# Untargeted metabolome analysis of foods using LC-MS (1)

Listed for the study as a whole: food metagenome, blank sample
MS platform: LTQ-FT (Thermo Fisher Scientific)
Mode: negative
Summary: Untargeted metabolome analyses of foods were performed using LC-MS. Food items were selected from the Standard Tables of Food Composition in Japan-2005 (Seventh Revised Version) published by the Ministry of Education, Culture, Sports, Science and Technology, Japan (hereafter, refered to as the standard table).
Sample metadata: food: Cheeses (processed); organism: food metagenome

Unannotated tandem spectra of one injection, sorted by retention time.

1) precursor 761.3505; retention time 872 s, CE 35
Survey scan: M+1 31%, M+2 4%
| m/z | rel. int. |
|---|---|
| 597.370 | 23 |
| 598.469 | 16 |
| 614.304 | 6 |
| 615.269 | 7 |
| 632.415 | 4 |
| 633.353 | 4 |
| 646.403 | 4 |
| 725.455 | 10 |
| 726.414 | 30 |
| 727.522 | 15 |
| 743.382 | 100 |
| 744.402 | 79 |
| 745.421 | 4 |

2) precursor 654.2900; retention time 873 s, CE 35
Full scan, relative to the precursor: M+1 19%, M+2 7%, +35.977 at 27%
| m/z | rel. int. |
|---|---|
| 281.109 | 2 |
| 618.188 | 13 |
| 619.386 | 36 |
| 636.336 | 100 |

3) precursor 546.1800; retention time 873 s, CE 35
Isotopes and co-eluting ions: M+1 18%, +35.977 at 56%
| m/z | rel. int. |
|---|---|
| 397.224 | 3 |
| 400.195 | 6 |
| 413.279 | 5 |
| 431.334 | 2 |
| 466.340 | 2 |
| 510.223 | 14 |
| 511.233 | 19 |
| 528.204 | 100 |

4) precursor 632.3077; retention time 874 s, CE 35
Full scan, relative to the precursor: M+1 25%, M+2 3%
| m/z | rel. int. |
|---|---|
| 517.393 | 2 |
| 588.390 | 6 |
| 596.279 | 3 |
| 597.440 | 100 |
| 614.333 | 82 |
| 615.243 | 3 |

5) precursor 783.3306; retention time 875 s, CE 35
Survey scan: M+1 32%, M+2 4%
| m/z | rel. int. |
|---|---|
| 526.275 | 6 |
| 619.319 | 68 |
| 634.420 | 7 |
| 636.346 | 10 |
| 637.370 | 10 |
| 654.447 | 42 |
| 721.477 | 4 |
| 747.142 | 8 |
| 748.381 | 56 |
| 753.447 | 4 |
| 765.341 | 100 |

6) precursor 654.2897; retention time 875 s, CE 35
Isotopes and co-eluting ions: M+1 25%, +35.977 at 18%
| m/z | rel. int. |
|---|---|
| 281.050 | 2 |
| 377.057 | 3 |
| 505.281 | 3 |
| 539.519 | 2 |
| 564.223 | 4 |
| 618.242 | 10 |
| 619.448 | 43 |
| 636.341 | 100 |

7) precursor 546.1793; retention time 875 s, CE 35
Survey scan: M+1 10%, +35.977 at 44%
| m/z | rel. int. |
|---|---|
| 400.206 | 6 |
| 413.201 | 5 |
| 431.305 | 4 |
| 466.489 | 2 |
| 493.185 | 4 |
| 499.940 | 3 |
| 508.135 | 2 |
| 510.196 | 14 |
| 511.317 | 15 |
| 528.229 | 100 |

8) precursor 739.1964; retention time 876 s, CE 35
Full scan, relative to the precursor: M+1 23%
| m/z | rel. int. |
|---|---|
| 279.111 | 7 |
| 482.234 | 7 |
| 490.278 | 3 |
| 607.805 | 2 |
| 610.196 | 14 |
| 641.391 | 100 |
| 693.220 | 2 |
| 700.947 | 2 |
| 703.208 | 6 |
| 717.789 | 2 |
| 720.615 | 3 |
| 721.284 | 5 |

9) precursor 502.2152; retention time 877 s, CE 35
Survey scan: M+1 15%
| m/z | rel. int. |
|---|---|
| 369.287 | 13 |
| 449.321 | 2 |
| 466.303 | 8 |
| 467.395 | 9 |
| 484.278 | 100 |

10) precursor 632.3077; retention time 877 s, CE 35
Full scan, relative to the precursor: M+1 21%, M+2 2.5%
| m/z | rel. int. |
|---|---|
| 290.201 | 3 |
| 588.432 | 4 |
| 596.181 | 2 |
| 597.444 | 100 |
| 614.350 | 83 |
| 615.304 | 3 |

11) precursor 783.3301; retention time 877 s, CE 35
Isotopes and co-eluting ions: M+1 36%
| m/z | rel. int. |
|---|---|
| 394.322 | 2 |
| 526.302 | 2 |
| 616.251 | 2 |
| 619.310 | 61 |
| 634.427 | 5 |
| 636.231 | 7 |
| 637.380 | 10 |
| 654.415 | 36 |
| 747.201 | 9 |
| 748.459 | 46 |
| 765.396 | 100 |

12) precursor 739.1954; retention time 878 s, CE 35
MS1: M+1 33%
| m/z | rel. int. |
|---|---|
| 279.063 | 6 |
| 482.331 | 9 |
| 512.036 | 2 |
| 547.327 | 2 |
| 592.190 | 3 |
| 610.271 | 9 |
| 641.359 | 100 |
| 649.030 | 3 |
| 721.295 | 4 |

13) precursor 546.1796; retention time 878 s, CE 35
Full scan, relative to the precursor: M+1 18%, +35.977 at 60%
| m/z | rel. int. |
|---|---|
| 397.111 | 3 |
| 400.236 | 6 |
| 413.267 | 5 |
| 431.205 | 3 |
| 499.888 | 2 |
| 507.292 | 3 |
| 510.196 | 18 |
| 511.308 | 21 |
| 528.232 | 100 |

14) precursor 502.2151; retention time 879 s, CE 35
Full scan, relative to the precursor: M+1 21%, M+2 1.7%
| m/z | rel. int. |
|---|---|
| 369.241 | 12 |
| 466.247 | 7 |
| 467.257 | 12 |
| 484.256 | 100 |

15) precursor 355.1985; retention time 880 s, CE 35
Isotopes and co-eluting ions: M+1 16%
| m/z | rel. int. |
|---|---|
| 126.953 | 16 |
| 127.980 | 2 |
| 145.027 | 16 |
| 209.125 | 8 |
| 242.162 | 4 |
| 293.146 | 2 |
| 311.250 | 6 |
| 319.221 | 2 |
| 337.248 | 100 |

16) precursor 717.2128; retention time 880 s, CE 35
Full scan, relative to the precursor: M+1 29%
| m/z | rel. int. |
|---|---|
| 292.214 | 53 |
| 299.236 | 6 |
| 325.102 | 7 |
| 343.190 | 53 |
| 361.068 | 9 |
| 379.251 | 22 |
| 472.070 | 13 |
| 490.057 | 61 |
| 524.284 | 25 |
| 618.639 | 8 |
| 619.366 | 100 |
| 626.228 | 9 |
| 671.054 | 6 |
| 678.434 | 8 |
| 681.372 | 7 |
| 686.728 | 4 |
| 698.267 | 8 |
| 699.242 | 8 |

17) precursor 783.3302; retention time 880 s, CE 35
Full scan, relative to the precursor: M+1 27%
| m/z | rel. int. |
|---|---|
| 394.395 | 2 |
| 517.535 | 2 |
| 526.252 | 4 |
| 616.392 | 3 |
| 619.316 | 68 |
| 634.475 | 5 |
| 636.307 | 8 |
| 637.427 | 7 |
| 654.360 | 42 |
| 745.220 | 3 |
| 747.075 | 9 |
| 748.321 | 54 |
| 753.389 | 3 |
| 765.319 | 100 |

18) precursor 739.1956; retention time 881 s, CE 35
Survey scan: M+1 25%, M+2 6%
| m/z | rel. int. |
|---|---|
| 279.119 | 8 |
| 443.163 | 2 |
| 482.195 | 8 |
| 490.326 | 4 |
| 512.155 | 3 |
| 547.381 | 2 |
| 592.209 | 3 |
| 610.364 | 12 |
| 611.163 | 2 |
| 619.239 | 3 |
| 641.295 | 100 |
| 702.886 | 4 |
| 703.488 | 3 |
| 721.290 | 3 |

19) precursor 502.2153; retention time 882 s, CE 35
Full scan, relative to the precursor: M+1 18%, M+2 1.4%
| m/z | rel. int. |
|---|---|
| 369.233 | 12 |
| 466.261 | 7 |
| 467.374 | 10 |
| 484.263 | 100 |

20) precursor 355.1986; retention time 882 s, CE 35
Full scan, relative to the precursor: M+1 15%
| m/z | rel. int. |
|---|---|
| 126.966 | 15 |
| 128.011 | 3 |
| 144.972 | 15 |
| 209.216 | 9 |
| 242.102 | 3 |
| 311.208 | 7 |
| 337.233 | 100 |

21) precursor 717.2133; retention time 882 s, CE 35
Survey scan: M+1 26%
| m/z | rel. int. |
|---|---|
| 274.126 | 5 |
| 292.258 | 50 |
| 299.231 | 14 |
| 325.129 | 5 |
| 343.105 | 62 |
| 361.185 | 9 |
| 379.276 | 19 |
| 472.042 | 15 |
| 490.093 | 73 |
| 524.305 | 20 |
| 619.270 | 100 |
| 626.212 | 10 |
| 627.149 | 6 |
| 671.088 | 4 |
| 678.486 | 8 |
| 680.586 | 5 |
| 698.334 | 14 |
| 699.209 | 11 |

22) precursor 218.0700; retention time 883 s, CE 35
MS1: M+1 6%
| m/z | rel. int. |
|---|---|
| 88.882 | 8 |
| 128.005 | 69 |
| 146.029 | 3 |
| 174.102 | 6 |
| 199.993 | 100 |

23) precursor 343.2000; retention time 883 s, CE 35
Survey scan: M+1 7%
| m/z | rel. int. |
|---|---|
| 112.852 | 3 |
| 113.982 | 5 |
| 131.026 | 15 |
| 201.099 | 3 |
| 228.256 | 100 |
| 231.005 | 4 |
| 252.866 | 2 |
| 268.783 | 2 |
| 274.911 | 8 |
| 283.111 | 2 |
| 297.078 | 5 |
| 325.226 | 53 |

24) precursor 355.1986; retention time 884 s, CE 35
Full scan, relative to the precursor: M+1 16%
| m/z | rel. int. |
|---|---|
| 127.005 | 14 |
| 128.082 | 2 |
| 144.966 | 12 |
| 198.183 | 2 |
| 209.176 | 7 |
| 242.112 | 4 |
| 311.365 | 6 |
| 337.216 | 100 |

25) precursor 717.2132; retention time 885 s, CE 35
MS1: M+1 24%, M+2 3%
| m/z | rel. int. |
|---|---|
| 244.084 | 5 |
| 292.257 | 50 |
| 299.211 | 16 |
| 325.181 | 8 |
| 343.098 | 59 |
| 360.964 | 14 |
| 379.242 | 24 |
| 472.011 | 10 |
| 490.243 | 57 |
| 524.381 | 24 |
| 619.271 | 100 |
| 626.232 | 8 |
| 648.806 | 4 |
| 678.444 | 15 |
| 680.376 | 10 |
| 681.201 | 7 |
| 698.382 | 20 |
| 699.403 | 10 |

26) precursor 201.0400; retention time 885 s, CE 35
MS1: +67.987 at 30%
| m/z | rel. int. |
|---|---|
| 88.937 | 100 |

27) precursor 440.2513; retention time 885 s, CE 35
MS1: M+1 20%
| m/z | rel. int. |
|---|---|
| 184.108 | 13 |
| 210.105 | 30 |
| 211.205 | 19 |
| 228.006 | 19 |
| 307.213 | 5 |
| 311.114 | 6 |
| 325.313 | 98 |
| 327.976 | 7 |
| 335.789 | 3 |
| 355.306 | 7 |
| 372.067 | 9 |
| 382.127 | 18 |
| 394.022 | 5 |
| 396.161 | 7 |
| 401.964 | 4 |
| 403.934 | 4 |
| 422.340 | 100 |

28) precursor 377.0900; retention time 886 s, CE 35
| m/z | rel. int. |
|---|---|
| 142.976 | 8 |
| 161.048 | 100 |
| 179.000 | 35 |
| 200.924 | 6 |
| 241.167 | 5 |
| 260.934 | 5 |
| 262.107 | 6 |
| 262.988 | 13 |
| 265.037 | 61 |
| 273.254 | 5 |
| 287.221 | 13 |
| 308.963 | 8 |
| 316.933 | 7 |
| 318.907 | 14 |
| 332.395 | 6 |
| 333.141 | 12 |
| 341.196 | 27 |
| 359.037 | 34 |

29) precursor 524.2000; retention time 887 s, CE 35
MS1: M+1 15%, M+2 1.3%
| m/z | rel. int. |
|---|---|
| 378.272 | 2 |
| 391.215 | 8 |
| 392.270 | 3 |
| 409.324 | 5 |
| 488.230 | 5 |
| 489.248 | 10 |
| 506.273 | 100 |
| 507.347 | 3 |

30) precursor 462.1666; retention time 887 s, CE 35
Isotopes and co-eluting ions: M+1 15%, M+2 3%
| m/z | rel. int. |
|---|---|
| 426.076 | 4 |
| 427.214 | 32 |
| 444.176 | 100 |

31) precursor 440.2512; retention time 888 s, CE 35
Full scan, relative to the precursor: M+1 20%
| m/z | rel. int. |
|---|---|
| 184.090 | 11 |
| 210.053 | 19 |
| 211.153 | 26 |
| 228.095 | 34 |
| 307.303 | 14 |
| 325.337 | 95 |
| 327.954 | 4 |
| 337.375 | 4 |
| 349.877 | 4 |
| 355.150 | 4 |
| 372.010 | 18 |
| 381.936 | 9 |
| 396.011 | 2 |
| 396.860 | 3 |
| 402.031 | 3 |
| 404.148 | 8 |
| 422.270 | 100 |
| 423.212 | 3 |

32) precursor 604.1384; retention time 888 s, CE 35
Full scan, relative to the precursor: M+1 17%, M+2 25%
| m/z | rel. int. |
|---|---|
| 473.043 | 3 |
| 484.357 | 10 |
| 541.276 | 3 |
| 542.273 | 2 |
| 545.768 | 4 |
| 546.371 | 63 |
| 550.255 | 6 |
| 557.760 | 6 |
| 559.373 | 12 |
| 560.444 | 3 |
| 566.011 | 3 |
| 568.237 | 100 |
| 585.605 | 28 |
| 586.333 | 25 |

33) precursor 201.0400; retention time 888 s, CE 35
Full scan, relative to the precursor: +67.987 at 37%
| m/z | rel. int. |
|---|---|
| 87.118 | 65 |
| 127.067 | 64 |
| 128.913 | 24 |
| 143.108 | 48 |
| 157.054 | 100 |
| 183.061 | 32 |

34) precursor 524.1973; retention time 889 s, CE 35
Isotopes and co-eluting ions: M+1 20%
| m/z | rel. int. |
|---|---|
| 378.257 | 4 |
| 391.258 | 11 |
| 392.279 | 3 |
| 409.242 | 6 |
| 488.223 | 8 |
| 489.176 | 9 |
| 506.237 | 100 |
| 507.351 | 2 |

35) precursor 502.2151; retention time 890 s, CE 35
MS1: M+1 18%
| m/z | rel. int. |
|---|---|
| 369.252 | 7 |
| 370.324 | 11 |
| 466.246 | 3 |
| 467.211 | 13 |
| 468.343 | 12 |
| 484.228 | 52 |
| 485.257 | 100 |

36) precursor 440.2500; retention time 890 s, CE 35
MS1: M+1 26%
| m/z | rel. int. |
|---|---|
| 183.970 | 2 |
| 210.108 | 25 |
| 211.205 | 21 |
| 228.078 | 20 |
| 288.961 | 3 |
| 307.308 | 11 |
| 310.794 | 4 |
| 325.372 | 80 |
| 350.176 | 6 |
| 355.386 | 11 |
| 365.891 | 3 |
| 372.058 | 9 |
| 379.338 | 4 |
| 382.087 | 13 |
| 394.035 | 2 |
| 395.949 | 5 |
| 404.303 | 2 |
| 422.266 | 100 |

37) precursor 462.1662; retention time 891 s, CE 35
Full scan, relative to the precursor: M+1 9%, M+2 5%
| m/z | rel. int. |
|---|---|
| 426.054 | 3 |
| 427.306 | 31 |
| 444.203 | 100 |

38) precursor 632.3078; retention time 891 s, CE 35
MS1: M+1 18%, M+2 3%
| m/z | rel. int. |
|---|---|
| 517.323 | 5 |
| 518.445 | 2 |
| 588.398 | 7 |
| 597.339 | 90 |
| 598.403 | 66 |
| 614.373 | 100 |
| 615.397 | 60 |
| 616.312 | 2 |

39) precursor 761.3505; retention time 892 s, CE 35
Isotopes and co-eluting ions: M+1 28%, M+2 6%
| m/z | rel. int. |
|---|---|
| 597.371 | 29 |
| 614.368 | 7 |
| 615.402 | 4 |
| 632.305 | 6 |
| 641.413 | 2 |
| 646.405 | 3 |
| 663.291 | 3 |
| 725.326 | 10 |
| 726.321 | 30 |
| 743.345 | 100 |
| 744.418 | 7 |

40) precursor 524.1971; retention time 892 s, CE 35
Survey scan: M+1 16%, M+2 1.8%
| m/z | rel. int. |
|---|---|
| 378.269 | 3 |
| 391.244 | 9 |
| 392.239 | 4 |
| 409.291 | 6 |
| 488.254 | 7 |
| 489.337 | 11 |
| 506.251 | 100 |
| 507.319 | 3 |

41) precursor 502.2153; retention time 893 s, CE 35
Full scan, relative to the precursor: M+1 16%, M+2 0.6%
| m/z | rel. int. |
|---|---|
| 369.222 | 8 |
| 370.315 | 12 |
| 412.825 | 3 |
| 450.355 | 2 |
| 466.315 | 4 |
| 467.288 | 17 |
| 468.351 | 11 |
| 484.277 | 63 |
| 485.266 | 100 |

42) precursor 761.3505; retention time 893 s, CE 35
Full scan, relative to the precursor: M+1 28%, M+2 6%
| m/z | rel. int. |
|---|---|
| 517.506 | 2 |
| 597.356 | 22 |
| 598.391 | 13 |
| 600.414 | 2 |
| 614.436 | 10 |
| 615.364 | 8 |
| 632.425 | 5 |
| 633.362 | 4 |
| 646.492 | 6 |
| 725.646 | 13 |
| 726.440 | 31 |
| 727.436 | 18 |
| 743.396 | 100 |
| 744.379 | 76 |
| 745.374 | 3 |

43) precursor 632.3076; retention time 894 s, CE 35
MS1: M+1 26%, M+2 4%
| m/z | rel. int. |
|---|---|
| 449.374 | 2 |
| 587.026 | 3 |
| 588.396 | 3 |
| 589.493 | 2 |
| 597.357 | 86 |
| 598.333 | 85 |
| 614.365 | 100 |
| 615.374 | 65 |

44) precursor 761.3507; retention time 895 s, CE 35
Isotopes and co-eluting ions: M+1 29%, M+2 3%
| m/z | rel. int. |
|---|---|
| 597.341 | 24 |
| 614.403 | 8 |
| 632.459 | 7 |
| 646.426 | 3 |
| 663.207 | 3 |
| 725.275 | 9 |
| 726.468 | 30 |
| 743.352 | 100 |
| 744.369 | 5 |

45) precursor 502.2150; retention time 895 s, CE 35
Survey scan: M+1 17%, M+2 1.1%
| m/z | rel. int. |
|---|---|
| 369.239 | 6 |
| 370.321 | 9 |
| 466.391 | 5 |
| 467.296 | 14 |
| 468.254 | 8 |
| 484.292 | 78 |
| 485.271 | 100 |

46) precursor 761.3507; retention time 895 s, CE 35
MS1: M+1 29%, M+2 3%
| m/z | rel. int. |
|---|---|
| 517.416 | 2 |
| 518.334 | 2 |
| 596.135 | 2 |
| 597.367 | 21 |
| 598.411 | 15 |
| 614.309 | 8 |
| 615.319 | 9 |
| 632.341 | 7 |
| 633.399 | 3 |
| 642.332 | 2 |
| 646.485 | 4 |
| 647.580 | 2 |
| 725.321 | 10 |
| 726.375 | 28 |
| 727.464 | 24 |
| 743.373 | 100 |
| 744.405 | 85 |
| 745.434 | 4 |

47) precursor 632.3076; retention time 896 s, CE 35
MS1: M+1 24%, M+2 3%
| m/z | rel. int. |
|---|---|
| 452.933 | 3 |
| 542.844 | 3 |
| 588.527 | 3 |
| 589.456 | 4 |
| 597.314 | 70 |
| 598.359 | 100 |
| 614.408 | 75 |
| 615.371 | 88 |
| 616.475 | 3 |

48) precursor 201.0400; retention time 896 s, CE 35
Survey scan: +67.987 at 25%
| m/z | rel. int. |
|---|---|
| 88.881 | 100 |

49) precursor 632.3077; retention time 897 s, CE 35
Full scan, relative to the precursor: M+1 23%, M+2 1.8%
| m/z | rel. int. |
|---|---|
| 290.223 | 3 |
| 448.350 | 2 |
| 588.408 | 2 |
| 597.366 | 100 |
| 614.366 | 80 |
| 615.328 | 4 |

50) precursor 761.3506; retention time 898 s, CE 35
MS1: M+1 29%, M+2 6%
| m/z | rel. int. |
|---|---|
| 597.383 | 25 |
| 614.294 | 5 |
| 615.420 | 3 |
| 632.316 | 8 |
| 646.583 | 3 |
| 663.478 | 3 |
| 725.341 | 10 |
| 726.387 | 26 |
| 743.375 | 100 |
| 744.475 | 6 |

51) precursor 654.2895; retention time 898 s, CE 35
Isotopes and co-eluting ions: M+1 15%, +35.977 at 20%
| m/z | rel. int. |
|---|---|
| 281.067 | 3 |
| 377.163 | 3 |
| 539.385 | 3 |
| 564.207 | 3 |
| 594.335 | 4 |
| 607.846 | 2 |
| 618.334 | 5 |
| 619.437 | 44 |
| 636.330 | 100 |

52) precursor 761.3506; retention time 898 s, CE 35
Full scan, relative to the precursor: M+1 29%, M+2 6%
| m/z | rel. int. |
|---|---|
| 597.362 | 21 |
| 598.472 | 11 |
| 614.348 | 4 |
| 615.331 | 5 |
| 632.386 | 4 |
| 633.582 | 3 |
| 646.309 | 2 |
| 664.312 | 2 |
| 672.404 | 3 |
| 725.506 | 10 |
| 726.432 | 28 |
| 727.418 | 14 |
| 743.364 | 100 |
| 744.396 | 74 |
| 745.481 | 4 |

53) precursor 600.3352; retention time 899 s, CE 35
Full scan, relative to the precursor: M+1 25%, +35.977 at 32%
| m/z | rel. int. |
|---|---|
| 197.099 | 13 |
| 241.106 | 84 |
| 243.246 | 18 |
| 340.274 | 40 |
| 453.349 | 11 |
| 469.287 | 13 |
| 484.354 | 11 |
| 502.287 | 100 |
| 509.944 | 9 |
| 531.857 | 8 |
| 538.414 | 10 |
| 542.420 | 8 |
| 553.999 | 13 |
| 555.534 | 19 |
| 564.054 | 69 |
| 581.256 | 40 |
| 582.360 | 43 |
| 583.436 | 47 |

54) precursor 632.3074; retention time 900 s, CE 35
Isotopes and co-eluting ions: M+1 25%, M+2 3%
| m/z | rel. int. |
|---|---|
| 290.119 | 2 |
| 517.478 | 2 |
| 596.064 | 2 |
| 597.322 | 100 |
| 614.367 | 92 |
| 615.465 | 2 |

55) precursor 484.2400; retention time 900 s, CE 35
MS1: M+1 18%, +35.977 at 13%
| m/z | rel. int. |
|---|---|
| 227.183 | 4 |
| 238.030 | 4 |
| 293.269 | 6 |
| 294.335 | 8 |
| 309.285 | 6 |
| 337.218 | 14 |
| 352.221 | 67 |
| 353.194 | 4 |
| 355.248 | 100 |
| 369.250 | 78 |
| 416.046 | 3 |
| 424.123 | 3 |
| 426.653 | 3 |
| 440.423 | 11 |
| 447.991 | 35 |
| 449.192 | 30 |
| 466.224 | 30 |
| 467.273 | 52 |

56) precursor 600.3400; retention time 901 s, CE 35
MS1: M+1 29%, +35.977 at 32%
| m/z | rel. int. |
|---|---|
| 197.218 | 14 |
| 241.069 | 83 |
| 243.220 | 29 |
| 259.143 | 8 |
| 340.235 | 40 |
| 358.242 | 8 |
| 471.050 | 9 |
| 502.296 | 100 |
| 509.777 | 9 |
| 531.876 | 20 |
| 532.620 | 8 |
| 553.891 | 36 |
| 561.951 | 18 |
| 564.001 | 74 |
| 564.996 | 8 |
| 581.329 | 31 |
| 582.433 | 50 |
| 583.409 | 31 |

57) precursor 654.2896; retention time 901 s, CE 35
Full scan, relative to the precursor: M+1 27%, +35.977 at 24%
| m/z | rel. int. |
|---|---|
| 281.095 | 4 |
| 594.415 | 2 |
| 618.314 | 10 |
| 619.325 | 38 |
| 636.381 | 100 |

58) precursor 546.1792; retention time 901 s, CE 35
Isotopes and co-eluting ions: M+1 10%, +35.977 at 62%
| m/z | rel. int. |
|---|---|
| 397.203 | 4 |
| 400.309 | 8 |
| 413.194 | 4 |
| 431.256 | 2 |
| 493.364 | 3 |
| 499.510 | 2 |
| 507.744 | 3 |
| 510.185 | 14 |
| 511.223 | 20 |
| 528.202 | 100 |
| 529.273 | 2 |

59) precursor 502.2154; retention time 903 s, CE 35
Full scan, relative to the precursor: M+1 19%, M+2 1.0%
| m/z | rel. int. |
|---|---|
| 369.243 | 12 |
| 466.336 | 7 |
| 467.379 | 11 |
| 484.284 | 100 |

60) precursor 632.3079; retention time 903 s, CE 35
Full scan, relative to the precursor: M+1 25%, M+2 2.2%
| m/z | rel. int. |
|---|---|
| 290.095 | 3 |
| 448.290 | 2 |
| 588.471 | 2 |
| 596.202 | 2 |
| 597.399 | 100 |
| 614.355 | 79 |
| 615.358 | 2 |
